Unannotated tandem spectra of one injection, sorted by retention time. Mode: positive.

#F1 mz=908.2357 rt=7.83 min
MZ: 908.2386, 371.1004, 355.0688, 445.1194, 429.0880, 341.0170, 281.0509, 519.1370, 266.9972, 297.0830
Relative: 100, 20, 18, 15, 11, 6, 5, 2, 2, 2

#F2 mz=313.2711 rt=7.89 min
MZ: 149.0220, 91.0542, 313.2730, 205.0854, 210.9302, 57.0717, 257.2473
Relative: 100, 80, 75, 21, 6, 5, 4

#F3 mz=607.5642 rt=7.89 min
MZ: 607.5649, 495.2702, 551.3252, 253.2530, 551.3442, 383.1375, 439.2064, 95.0864, 327.0765, 281.2812
Relative: 100, 4, 3, 2, 1, 1, 1, 1, 1, 1

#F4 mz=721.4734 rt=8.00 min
MZ: 721.4741, 580.5367, 451.2170, 579.5325, 59.0620
Relative: 100, 18, 6, 1, 1

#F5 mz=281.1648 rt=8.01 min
MZ: 151.0274, 150.0256, 149.0221, 207.0907, 281.1638, 206.0873, 122.0311, 121.0274
Relative: 100, 85, 60, 13, 9, 7, 6, 4

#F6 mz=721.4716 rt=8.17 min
MZ: 721.4741, 580.5367, 451.2169, 579.5325, 719.1900, 719.1308, 580.5698
Relative: 100, 10, 8, 1, 1, 1, 1

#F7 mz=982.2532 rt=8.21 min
MZ: 982.2565, 371.1001, 355.0687, 445.1194, 429.0874, 341.0165, 281.0507, 519.1389, 297.0826, 503.1059
Relative: 100, 23, 19, 14, 10, 5, 4, 3, 2, 1

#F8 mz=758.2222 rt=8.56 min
MZ: 758.2223, 281.0505, 503.1070, 429.0880, 341.0171, 415.0363, 355.0692, 299.0610, 221.0833, 359.0276
Relative: 100, 17, 15, 11, 8, 7, 6, 4, 4, 2

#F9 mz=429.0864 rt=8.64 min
MZ: 429.0874, 341.0174, 147.0651, 324.9828, 369.1239, 359.0266, 346.9805, 310.2800, 368.9789, 368.9119
Relative: 100, 93, 21, 17, 15, 13, 13, 12, 11, 10

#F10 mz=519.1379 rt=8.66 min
MZ: 281.0498, 519.1387, 503.1072, 415.0357, 299.0595, 326.9626, 341.0170, 147.0643, 221.0827, 149.0438
Relative: 100, 64, 37, 32, 26, 23, 17, 11, 9, 8

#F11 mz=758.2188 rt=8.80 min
MZ: 758.2228, 281.0504, 503.1066, 429.0870, 341.0163, 415.0365, 355.0693, 299.0605, 221.0829, 359.0283
Relative: 100, 15, 13, 10, 6, 6, 6, 4, 4, 2

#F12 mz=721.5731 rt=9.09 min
MZ: 721.5775, 397.2735, 451.2187, 580.5386, 347.2915
Relative: 100, 11, 3, 2, 1

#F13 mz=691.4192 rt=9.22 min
MZ: 640.6272, 360.3510, 413.2653, 301.1392, 691.4173, 673.6561, 300.2959
Relative: 100, 62, 61, 26, 10, 6, 5

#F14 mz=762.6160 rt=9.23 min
MZ: 762.6047, 680.6198, 184.0721, 702.6010
Relative: 100, 89, 20, 5

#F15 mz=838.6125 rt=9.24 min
MZ: 778.5872, 838.6106, 419.2430, 761.5045, 680.6202, 773.5454
Relative: 100, 49, 10, 6, 4, 4

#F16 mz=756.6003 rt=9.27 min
MZ: 756.6070, 696.5862, 337.2412, 355.2525, 397.2939
Relative: 100, 39, 20, 8, 3

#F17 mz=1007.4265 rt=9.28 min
MZ: 1007.4316, 678.6172, 678.1116, 677.6110, 679.1154, 947.4880, 947.5588, 681.6183, 337.2430, 696.5825
Relative: 100, 39, 35, 14, 7, 6, 4, 2, 2, 2

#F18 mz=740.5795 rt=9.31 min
MZ: 740.5784, 680.6198, 682.6302, 722.6995, 82.9456, 460.3557, 722.6205, 557.4943, 704.6926
Relative: 100, 29, 9, 3, 3, 3, 2, 2, 1

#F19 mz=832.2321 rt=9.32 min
MZ: 832.2408, 355.0700, 281.0505, 221.0843, 503.1072, 429.0862, 415.0358, 341.0171, 577.1250, 815.2056
Relative: 100, 26, 8, 4, 4, 3, 3, 2, 2, 2

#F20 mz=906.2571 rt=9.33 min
MZ: 906.2594, 429.0880, 355.0696, 341.0170, 281.0505, 221.0833, 503.1059, 295.1025, 415.0362, 889.2293
Relative: 100, 21, 14, 5, 4, 3, 2, 1, 1, 1

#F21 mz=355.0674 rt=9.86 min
MZ: 355.0686, 266.9982, 285.0088, 73.0484, 234.9185, 268.9784, 250.9678, 294.9214, 276.9120, 229.0493
Relative: 100, 58, 19, 13, 12, 11, 10, 8, 7, 6

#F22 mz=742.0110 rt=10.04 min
MZ: 742.0068, 577.8516, 659.9287
Relative: 100, 29, 11

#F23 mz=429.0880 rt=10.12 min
MZ: 429.0888, 341.0142, 371.1581, 369.1215, 359.0295, 324.9832, 310.2832, 357.8664, 350.8403, 293.1831
Relative: 100, 91, 32, 30, 29, 15, 12, 12, 12, 11

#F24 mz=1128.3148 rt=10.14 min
MZ: 1128.3154, 429.0876, 355.0690, 503.1060, 281.0504, 1111.2856, 221.0831, 295.1024, 341.0165, 577.1261
Relative: 100, 11, 10, 4, 3, 3, 3, 2, 1, 1

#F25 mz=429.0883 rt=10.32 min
MZ: 341.0175, 429.0880, 359.0302, 281.0522, 371.1626, 360.9730, 368.8899, 149.0481, 147.0644, 359.0530
Relative: 100, 87, 44, 39, 28, 25, 19, 16, 14, 12

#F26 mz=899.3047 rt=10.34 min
MZ: 899.3024, 594.8450, 595.8482, 610.8777, 602.5168, 596.8541, 611.8847, 597.8678, 612.8857, 882.7736
Relative: 100, 23, 21, 13, 13, 12, 10, 8, 8, 7

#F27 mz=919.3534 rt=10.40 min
MZ: 919.3506, 614.8946, 613.8911, 615.9000, 612.8868
Relative: 100, 72, 53, 13, 8

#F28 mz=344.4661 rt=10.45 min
MZ: 327.0778, 327.2009, 327.0046, 215.0237, 133.0875, 89.0584, 328.0735, 262.9877, 291.1585
Relative: 100, 24, 11, 10, 9, 7, 6, 5, 4

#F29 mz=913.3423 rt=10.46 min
MZ: 609.8658, 610.8715, 608.8592, 611.8772, 612.8844, 613.8906, 607.8521
Relative: 100, 83, 81, 52, 30, 14, 6

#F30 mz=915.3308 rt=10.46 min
MZ: 611.8798, 915.3318, 610.8730, 612.8858, 613.8913, 609.8668
Relative: 100, 90, 38, 26, 10, 4

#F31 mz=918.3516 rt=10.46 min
MZ: 918.3477, 613.8909, 614.8961, 612.8853
Relative: 100, 86, 17, 16

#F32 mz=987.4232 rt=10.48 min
MZ: 987.4232, 925.3175, 88.1121, 921.2889, 927.7524
Relative: 100, 59, 12, 9, 4

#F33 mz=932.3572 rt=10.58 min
MZ: 627.9044, 628.9167, 612.8856, 881.7580, 611.8820, 629.9148, 613.8987, 661.6212, 643.9367, 872.7905
Relative: 100, 88, 68, 55, 51, 32, 23, 6, 6, 6

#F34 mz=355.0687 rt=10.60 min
MZ: 355.0703, 266.9992, 250.9677, 73.0473, 285.0082, 252.9182, 268.9772, 88.1129, 338.2257, 313.2061
Relative: 100, 37, 11, 8, 8, 7, 4, 3, 3, 3

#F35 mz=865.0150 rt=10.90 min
MZ: 579.5364, 591.5394, 585.5444, 565.5232, 577.5184, 855.8143, 594.5146, 566.5162, 563.5185, 605.5538
Relative: 100, 27, 25, 18, 17, 11, 5, 5, 5, 5

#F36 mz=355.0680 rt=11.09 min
MZ: 355.0685, 266.9998, 285.0082, 73.0473, 268.9785, 250.9700, 207.0278, 294.9203, 295.1286, 338.3091
Relative: 100, 39, 9, 7, 7, 6, 4, 4, 4, 3

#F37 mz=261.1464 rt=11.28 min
MZ: 98.9742, 141.0047, 160.0345, 99.9783, 140.0004, 159.0312, 201.0326, 201.0621, 242.9708, 159.9979
Relative: 100, 27, 26, 26, 24, 22, 17, 15, 15, 14

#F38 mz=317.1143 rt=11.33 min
MZ: 317.1155, 256.9626, 231.9758, 80.9487, 98.9759, 274.9753, 256.9351, 214.9509, 154.9341
Relative: 100, 17, 4, 4, 4, 3, 3, 2, 1

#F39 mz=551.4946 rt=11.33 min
MZ: 551.5012, 239.2374, 71.0863, 57.0727, 95.0855, 83.0873, 491.9241
Relative: 100, 3, 2, 1, 1, 1, 1

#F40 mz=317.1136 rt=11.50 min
MZ: 317.1144, 256.9638, 274.9723, 98.9763, 299.1618, 258.9888, 257.1467, 257.2463, 231.9742, 299.1983
Relative: 100, 15, 4, 3, 2, 2, 2, 2, 1, 1

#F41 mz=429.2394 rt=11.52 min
MZ: 429.2401, 341.0171, 371.1614, 324.9831, 147.0649, 369.1208, 310.2806, 281.0523, 359.0289, 327.9549
Relative: 100, 19, 10, 6, 5, 5, 4, 4, 4, 4

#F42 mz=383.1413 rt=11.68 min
MZ: 301.1401, 383.1433
Relative: 100, 6

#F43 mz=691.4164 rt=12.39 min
MZ: 413.2655, 691.4175, 301.1403
Relative: 100, 35, 34

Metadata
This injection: run type: standard; method: QTOF positive mode; material: lipid standards
Dataset: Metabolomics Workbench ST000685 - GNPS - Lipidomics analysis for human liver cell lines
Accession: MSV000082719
